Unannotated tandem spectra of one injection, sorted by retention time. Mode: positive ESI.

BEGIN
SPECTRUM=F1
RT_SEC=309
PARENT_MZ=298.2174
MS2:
159.067 / 322 | 168.078 / 40 | 172.074 / 194 | 173.083 / 24 | 184.074 / 388 | 185.081 / 227 |
186.087 / 90 | 187.089 / 24 | 198.090 / 50 | 298.216 / 1000
END

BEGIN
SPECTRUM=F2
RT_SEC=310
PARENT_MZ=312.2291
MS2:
146.058 / 205 | 158.056 / 190 | 159.067 / 356 | 174.051 / 329 | 175.060 / 1000 | 184.074 / 454 |
188.069 / 529 | 189.073 / 193 | 198.090 / 448 | 312.227 / 657
END

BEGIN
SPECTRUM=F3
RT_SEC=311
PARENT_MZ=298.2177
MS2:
159.067 / 334 | 160.069 / 24 | 168.080 / 50 | 172.076 / 184 | 173.079 / 37 | 184.076 / 345 |
185.082 / 255 | 186.089 / 68 | 198.091 / 28 | 298.216 / 1000
END

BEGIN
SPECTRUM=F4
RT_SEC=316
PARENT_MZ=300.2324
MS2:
159.069 / 249 | 160.068 / 44 | 172.074 / 180 | 184.077 / 79 | 185.078 / 39 | 186.077 / 55 |
198.110 / 49 | 298.214 / 262 | 298.343 / 56 | 300.231 / 1000
END

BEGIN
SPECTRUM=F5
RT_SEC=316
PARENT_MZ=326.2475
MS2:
159.067 / 243 | 172.073 / 346 | 173.078 / 155 | 184.074 / 160 | 185.076 / 159 | 186.092 / 119 |
198.090 / 196 | 199.092 / 89 | 324.232 / 451 | 326.246 / 1000
END

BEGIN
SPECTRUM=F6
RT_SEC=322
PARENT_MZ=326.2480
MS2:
159.069 / 160 | 160.072 / 56 | 172.075 / 292 | 173.081 / 80 | 184.076 / 149 | 185.082 / 52 |
186.090 / 53 | 198.090 / 156 | 324.232 / 392 | 326.249 / 1000
END

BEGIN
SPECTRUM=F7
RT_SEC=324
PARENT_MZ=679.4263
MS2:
135.117 / 141 | 153.125 / 1000 | 163.146 / 473 | 171.136 / 696 | 181.156 / 723 | 199.166 / 671 |
201.076 / 100 | 217.175 / 119 | 239.092 / 151 | 275.108 / 205
END

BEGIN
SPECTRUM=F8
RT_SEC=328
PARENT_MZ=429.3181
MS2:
81.063 / 68 | 203.179 / 74 | 269.234 / 51 | 286.192 / 61 | 324.317 / 164 | 365.200 / 87 |
429.320 / 1000
END

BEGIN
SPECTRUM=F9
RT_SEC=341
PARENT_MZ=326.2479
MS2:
159.064 / 280 | 172.071 / 122 | 173.059 / 77 | 184.075 / 285 | 185.081 / 129 | 190.032 / 147 |
195.067 / 84 | 199.085 / 77 | 324.231 / 105 | 326.244 / 1000
END

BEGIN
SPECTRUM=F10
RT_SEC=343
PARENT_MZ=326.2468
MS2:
97.016 / 121 | 136.116 / 151 | 146.028 / 159 | 159.069 / 322 | 172.076 / 314 | 184.076 / 326 |
185.081 / 318 | 190.030 / 142 | 261.907 / 142 | 326.250 / 1000
END

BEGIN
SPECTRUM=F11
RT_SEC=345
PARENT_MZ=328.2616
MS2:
159.069 / 214 | 172.075 / 195 | 173.082 / 110 | 182.062 / 95 | 184.073 / 329 | 185.081 / 74 |
198.088 / 113 | 231.089 / 115 | 326.250 / 563 | 328.261 / 1000
END

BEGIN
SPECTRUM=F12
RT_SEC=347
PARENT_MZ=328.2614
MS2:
158.058 / 57 | 159.067 / 140 | 172.073 / 452 | 173.081 / 78 | 184.074 / 342 | 185.091 / 83 |
199.103 / 73 | 250.149 / 59 | 326.246 / 1000 | 328.262 / 924
END

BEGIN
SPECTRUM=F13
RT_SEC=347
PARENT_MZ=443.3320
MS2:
178.037 / 54 | 300.946 / 86 | 344.254 / 60 | 399.340 / 63 | 439.041 / 54 | 443.331 / 1000
END

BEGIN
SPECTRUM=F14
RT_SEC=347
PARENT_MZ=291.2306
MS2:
147.059 / 61 | 148.073 / 45 | 175.062 / 171 | 189.082 / 63 | 190.088 / 49 | 202.091 / 47 |
242.149 / 63 | 244.147 / 49 | 288.196 / 416 | 289.199 / 1000
END

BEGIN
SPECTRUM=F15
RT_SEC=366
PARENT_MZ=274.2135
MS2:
172.072 / 122 | 175.064 / 209 | 176.075 / 165 | 188.071 / 333 | 202.082 / 168 | 244.169 / 145 |
258.189 / 750 | 259.189 / 284 | 272.197 / 348 | 274.216 / 1000
END

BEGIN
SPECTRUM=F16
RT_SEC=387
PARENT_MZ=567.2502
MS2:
149.129 / 92 | 247.235 / 77 | 266.067 / 107 | 284.189 / 73 | 286.176 / 111 | 288.194 / 86 |
294.061 / 1000 | 295.062 / 116 | 313.276 / 73 | 567.252 / 257
END

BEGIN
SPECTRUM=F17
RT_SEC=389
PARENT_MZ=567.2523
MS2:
83.084 / 57 | 265.249 / 135 | 270.189 / 63 | 282.140 / 59 | 282.279 / 65 | 286.180 / 55 |
294.059 / 1000 | 295.053 / 142 | 477.217 / 65 | 567.249 / 261
END

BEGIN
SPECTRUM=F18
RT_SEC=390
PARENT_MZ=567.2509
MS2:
186.051 / 123 | 260.156 / 72 | 266.064 / 150 | 284.283 / 72 | 286.175 / 76 | 287.180 / 78 |
294.060 / 1000 | 295.076 / 238 | 345.034 / 72 | 567.245 / 324
END

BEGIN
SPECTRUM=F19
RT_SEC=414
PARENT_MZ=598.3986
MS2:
270.188 / 135 | 286.177 / 251 | 288.189 / 187 | 296.194 / 217 | 302.173 / 161 | 305.194 / 135 |
312.190 / 157 | 498.298 / 146 | 596.292 / 1000 | 598.397 / 790
END

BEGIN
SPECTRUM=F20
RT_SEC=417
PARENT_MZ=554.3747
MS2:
270.182 / 139 | 280.141 / 100 | 283.263 / 221 | 288.187 / 224 | 340.316 / 470 | 341.321 / 179 |
550.614 / 124 | 551.623 / 221 | 552.625 / 103 | 554.368 / 1000
END

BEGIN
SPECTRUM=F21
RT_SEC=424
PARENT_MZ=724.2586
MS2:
399.079 / 74 | 415.113 / 107 | 667.208 / 131 | 669.207 / 103 | 683.236 / 1000 | 684.240 / 323 |
685.240 / 406 | 685.439 / 212 | 686.233 / 108 | 686.441 / 109
END

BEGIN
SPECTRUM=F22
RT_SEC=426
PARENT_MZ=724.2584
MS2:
399.084 / 78 | 433.118 / 80 | 667.190 / 174 | 669.201 / 94 | 683.243 / 1000 | 684.247 / 264 |
685.241 / 514 | 685.443 / 708 | 686.248 / 96 | 686.444 / 183
END

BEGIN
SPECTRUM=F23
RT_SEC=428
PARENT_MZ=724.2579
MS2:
415.109 / 44 | 667.202 / 108 | 683.234 / 363 | 684.238 / 104 | 685.234 / 155 | 685.440 / 1000 |
686.444 / 309
END

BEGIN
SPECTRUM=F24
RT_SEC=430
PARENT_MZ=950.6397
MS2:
286.181 / 1000 | 287.184 / 180 | 288.196 / 682 | 289.200 / 152
END

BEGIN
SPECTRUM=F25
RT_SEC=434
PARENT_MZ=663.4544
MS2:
327.074 / 75 | 383.139 / 395 | 439.205 / 649 | 440.207 / 125 | 495.266 / 1000 | 496.271 / 394 |
551.325 / 881 | 552.334 / 322 | 607.390 / 197 | 608.399 / 154
END

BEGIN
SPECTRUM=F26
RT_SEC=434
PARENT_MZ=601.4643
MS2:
286.180 / 100 | 287.196 / 36 | 288.213 / 48 | 307.115 / 64 | 375.159 / 68 | 377.311 / 52 |
537.406 / 42 | 567.365 / 48 | 599.462 / 72 | 601.471 / 1000
END

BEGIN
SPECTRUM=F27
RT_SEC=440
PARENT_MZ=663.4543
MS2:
383.139 / 346 | 384.141 / 115 | 439.204 / 653 | 440.205 / 168 | 495.266 / 863 | 496.267 / 333 |
551.328 / 1000 | 552.328 / 250 | 607.396 / 216 | 608.392 / 186
END

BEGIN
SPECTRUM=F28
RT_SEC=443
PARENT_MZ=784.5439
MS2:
122.097 / 1000 | 123.101 / 251 | 124.084 / 85 | 158.096 / 60 | 286.171 / 50 | 325.213 / 40 |
452.293 / 40 | 495.278 / 100 | 663.451 / 67 | 665.435 / 50
END

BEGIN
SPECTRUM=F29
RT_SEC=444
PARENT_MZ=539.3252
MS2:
154.130 / 48 | 364.179 / 48 | 385.151 / 57 | 441.224 / 111 | 497.278 / 1000 | 498.286 / 325 |
499.283 / 67 | 531.482 / 41 | 537.393 / 108 | 539.321 / 169
END

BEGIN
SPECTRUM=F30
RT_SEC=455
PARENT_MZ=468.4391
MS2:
123.115 / 116 | 242.129 / 99 | 310.317 / 78 | 311.291 / 567 | 312.295 / 227 | 328.319 / 212 |
368.354 / 1000 | 369.351 / 251 | 394.337 / 110 | 468.432 / 510
END

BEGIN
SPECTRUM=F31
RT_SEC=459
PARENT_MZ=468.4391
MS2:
85.102 / 175 | 102.095 / 113 | 189.017 / 110 | 311.293 / 1000 | 312.295 / 243 | 328.315 / 425 |
329.336 / 192 | 368.353 / 1000 | 369.369 / 291 | 468.433 / 644
END

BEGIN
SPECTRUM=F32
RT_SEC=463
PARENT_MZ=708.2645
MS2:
260.167 / 53 | 317.036 / 78 | 333.054 / 62 | 383.085 / 66 | 651.202 / 143 | 653.196 / 59 |
667.236 / 1000 | 668.240 / 307 | 669.230 / 364 | 670.230 / 95
END

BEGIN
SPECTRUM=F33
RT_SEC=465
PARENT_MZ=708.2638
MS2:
260.163 / 95 | 383.077 / 172 | 433.125 / 124 | 651.201 / 187 | 652.217 / 87 | 653.195 / 101 |
667.234 / 1000 | 668.238 / 359 | 669.231 / 525 | 670.239 / 198
END

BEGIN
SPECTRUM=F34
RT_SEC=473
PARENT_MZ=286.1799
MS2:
134.057 / 76 | 146.060 / 97 | 159.067 / 95 | 174.055 / 76 | 175.062 / 469 | 186.056 / 641 |
187.059 / 142 | 188.070 / 189 | 189.079 / 103 | 286.184 / 1000
END

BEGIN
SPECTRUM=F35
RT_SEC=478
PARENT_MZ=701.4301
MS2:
226.954 / 152 | 243.749 / 46 | 273.199 / 51 | 286.193 / 62 | 362.927 / 46 | 496.317 / 53 |
577.752 / 69 | 644.345 / 48 | 701.433 / 1000
END

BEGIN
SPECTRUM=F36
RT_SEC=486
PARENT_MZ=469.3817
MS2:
102.090 / 99 | 103.092 / 93 | 135.115 / 132 | 287.179 / 225 | 288.181 / 103 | 311.296 / 526 |
312.298 / 129 | 368.354 / 1000 | 369.357 / 162 | 407.265 / 113
END

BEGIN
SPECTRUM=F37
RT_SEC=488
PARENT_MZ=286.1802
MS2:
146.065 / 83 | 147.070 / 123 | 172.072 / 250 | 174.055 / 113 | 175.065 / 1000 | 176.073 / 79 |
186.058 / 849 | 188.076 / 351 | 189.082 / 97 | 202.086 / 87
END

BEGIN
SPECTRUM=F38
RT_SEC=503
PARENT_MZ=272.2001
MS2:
159.068 / 468 | 160.075 / 127 | 172.076 / 118 | 177.040 / 98 | 184.079 / 633 | 186.053 / 185 |
188.076 / 121 | 189.113 / 92 | 270.186 / 306 | 272.197 / 1000
END

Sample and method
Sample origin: Pseudomonas aeruginosa
Acquired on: microTOF LC
Extract: ethyl acetate/methanol
Strain: PA14
Genotype: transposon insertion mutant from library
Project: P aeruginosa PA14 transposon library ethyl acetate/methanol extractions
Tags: proteomics
Accession: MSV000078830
